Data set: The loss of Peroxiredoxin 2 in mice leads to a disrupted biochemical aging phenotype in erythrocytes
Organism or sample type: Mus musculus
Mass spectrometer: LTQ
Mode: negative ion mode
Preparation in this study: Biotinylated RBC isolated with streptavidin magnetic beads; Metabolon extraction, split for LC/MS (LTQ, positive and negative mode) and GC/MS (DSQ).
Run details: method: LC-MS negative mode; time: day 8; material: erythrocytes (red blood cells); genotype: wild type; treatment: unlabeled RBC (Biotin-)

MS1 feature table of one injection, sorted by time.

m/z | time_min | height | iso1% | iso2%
748.2 | 1.30 | 1.4e3 | 63 | -
316.8 | 1.32 | 2.0e3 | - | -
264.4 | 1.32 | 1.2e3 | - | -
274.2 | 1.32 | 9.0e3 | 17 | 8
697.7 | 1.32 | 7.5e3 | 24 | -
699.8 | 1.32 | 4.3e3 | - | -
264.1 | 1.32 | 2.3e3 | - | -
760.1 | 1.32 | 1.5e3 | - | -
540.1 | 1.33 | 2.2e3 | - | -
329.6 | 1.33 | 1.4e3 | - | -
236.1 | 1.34 | 6.0e3 | - | -
683.7 | 1.34 | 1.6e3 | - | -
766.1 | 1.34 | 1.6e3 | - | -
313.4 | 1.34 | 1.5e3 | - | -
350.2 | 1.35 | 2.1e3 | - | -
246.9 | 1.35 | 1.7e3 | - | -
326.2 | 1.35 | 1.2e3 | - | -
230.1 | 1.35 | 2.7e3 | - | -
328.2 | 1.35 | 1.6e3 | - | -
314.2 | 1.35 | 1.2e3 | - | -
120.3 | 1.36 | 4.3e3 | - | -
160.4 | 1.37 | 3.5e3 | - | -
278.0 | 1.38 | 1.5e4 | - | -
342.7 | 1.38 | 1.2e3 | - | -
346.1 | 1.38 | 1.2e3 | - | -
299.2 | 1.38 | 1.1e3 | - | -
304.6 | 1.38 | 3.8e3 | - | -
286.4 | 1.38 | 2.7e3 | - | -
280.2 | 1.38 | 2.5e3 | - | -
327.0 | 1.38 | 2.0e3 | - | -
412.0 | 1.38 | 1.2e3 | - | -
223.0 | 1.39 | 5.8e3 | - | -
306.1 | 1.39 | 2.3e3 | - | -
376.9 | 1.39 | 1.7e3 | - | -
467.0 | 1.39 | 1.2e3 | - | -
166.1 | 1.40 | 5.3e3 | - | -
436.9 | 1.40 | 4.5e3 | 32 | 10
402.3 | 1.40 | 3.4e3 | 31 | -
325.1 | 1.40 | 1.2e3 | - | -
287.4 | 1.40 | 1.1e3 | - | -
